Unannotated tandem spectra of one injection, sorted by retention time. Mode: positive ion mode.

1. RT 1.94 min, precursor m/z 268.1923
77.030 [39],
80.039 [67],
91.045 [38],
93.046 [31],
107.049 [43],
117.043 [31],
118.052 [65],
167.053 [100],
168.060 [62],
182.067 [30]

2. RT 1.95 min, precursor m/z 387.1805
77.030 [47],
78.032 [6],
79.046 [31],
89.031 [4],
91.044 [5],
103.042 [23],
105.058 [100],
106.062 [4],
128.033 [3],
200.037 [3]

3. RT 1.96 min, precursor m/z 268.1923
65.032 [56],
66.040 [60],
77.030 [39],
80.041 [96],
91.044 [48],
107.048 [56],
118.050 [90],
167.053 [100],
168.059 [62],
181.054 [43]

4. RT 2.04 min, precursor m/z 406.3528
55.046 [10],
57.062 [92],
58.060 [8],
68.040 [10],
70.057 [100],
71.061 [7],
72.070 [9],
86.087 [6],
96.068 [11],
102.078 [7]

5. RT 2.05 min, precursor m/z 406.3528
55.048 [10],
57.064 [100],
58.063 [20],
68.041 [6],
69.060 [16],
70.058 [94],
72.072 [6],
88.065 [32],
112.102 [8],
316.262 [7]

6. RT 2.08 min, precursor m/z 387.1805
65.031 [2],
77.031 [40],
78.033 [3],
79.045 [42],
91.044 [8],
103.042 [16],
104.043 [3],
105.058 [100],
106.061 [14]

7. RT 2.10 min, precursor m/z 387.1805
51.017 [3],
77.030 [50],
79.045 [37],
80.047 [3],
91.044 [8],
103.043 [14],
104.049 [3],
105.058 [100],
106.060 [5]

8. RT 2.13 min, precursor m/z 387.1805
51.017 [7],
57.063 [7],
77.029 [52],
79.045 [38],
80.049 [9],
91.043 [8],
103.043 [24],
104.043 [6],
105.058 [100],
106.060 [12]

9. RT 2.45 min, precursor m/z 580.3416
299.125 [4],
316.133 [5],
317.140 [100],
318.141 [19],
342.143 [10],
368.163 [19],
369.162 [5],
370.175 [18],
371.180 [6],
384.193 [6]

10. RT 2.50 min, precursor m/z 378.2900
55.031 [33],
92.012 [13],
93.018 [30],
107.014 [40],
167.003 [100],
168.009 [50],
169.016 [11],
183.013 [11],
184.022 [74],
185.022 [13]

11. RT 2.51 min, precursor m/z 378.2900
55.032 [44],
93.019 [26],
107.016 [38],
119.010 [16],
167.004 [100],
168.011 [49],
169.015 [16],
183.014 [17],
184.024 [65],
195.009 [15]

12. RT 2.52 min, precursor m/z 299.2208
53.016 [39],
55.030 [100],
57.046 [45],
65.014 [54],
67.026 [21],
77.007 [34],
91.015 [18],
100.998 [24],
130.009 [27],
138.997 [20]

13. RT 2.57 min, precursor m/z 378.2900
55.064 [24],
93.072 [26],
107.078 [45],
119.079 [11],
167.100 [100],
168.107 [59],
169.110 [12],
183.127 [12],
184.129 [66],
185.134 [11]

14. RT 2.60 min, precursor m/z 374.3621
55.063 [44],
57.080 [55],
70.077 [100],
81.082 [16],
88.092 [14],
92.066 [23],
117.077 [16],
167.098 [39],
168.108 [21],
184.134 [26]

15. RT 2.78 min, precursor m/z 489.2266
65.036 [3],
69.033 [3],
77.037 [10],
79.053 [14],
91.053 [10],
103.053 [8],
105.069 [100],
106.073 [7],
119.049 [6],
208.097 [4]

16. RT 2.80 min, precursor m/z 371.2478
156.080 [6],
157.087 [17],
158.094 [6],
182.093 [6],
184.110 [11],
198.126 [8],
325.164 [9],
339.184 [100],
340.187 [24],
341.191 [7]

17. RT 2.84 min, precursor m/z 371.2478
91.055 [5],
156.077 [6],
157.088 [20],
182.095 [11],
184.111 [25],
324.166 [6],
325.167 [15],
339.184 [100],
340.185 [29],
341.188 [9]

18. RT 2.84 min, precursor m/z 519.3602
91.053 [7],
118.063 [24],
131.071 [7],
132.080 [70],
144.080 [21],
145.087 [19],
158.093 [20],
159.101 [14],
174.126 [100],
175.128 [8]

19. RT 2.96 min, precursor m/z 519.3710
57.070 [100],
77.037 [18],
91.053 [12],
147.115 [8],
156.021 [19],
174.028 [11],
233.032 [5],
250.060 [68],
251.062 [9],
306.118 [7]

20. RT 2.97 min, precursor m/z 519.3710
57.070 [100],
58.074 [5],
77.036 [5],
91.053 [14],
147.115 [7],
156.020 [30],
171.074 [5],
174.031 [8],
250.063 [82],
251.065 [11]

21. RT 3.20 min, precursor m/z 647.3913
57.069 [100],
58.072 [15],
91.053 [33],
95.048 [13],
105.067 [9],
145.098 [9],
147.116 [33],
159.118 [8],
210.104 [9],
235.052 [20]

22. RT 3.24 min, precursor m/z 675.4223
69.032 [37],
73.024 [46],
105.067 [52],
107.082 [100],
119.083 [72],
135.080 [56],
146.057 [44],
157.104 [56],
398.340 [45],
405.103 [56]

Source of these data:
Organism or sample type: Antarctic bacteria
Instrument: Agilent QTOF
Preparation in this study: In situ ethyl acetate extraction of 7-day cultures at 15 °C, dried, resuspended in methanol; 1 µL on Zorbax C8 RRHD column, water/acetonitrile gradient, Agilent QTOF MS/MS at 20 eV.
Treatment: sodium nitroprusside (SNP)
Medium: YES
Study: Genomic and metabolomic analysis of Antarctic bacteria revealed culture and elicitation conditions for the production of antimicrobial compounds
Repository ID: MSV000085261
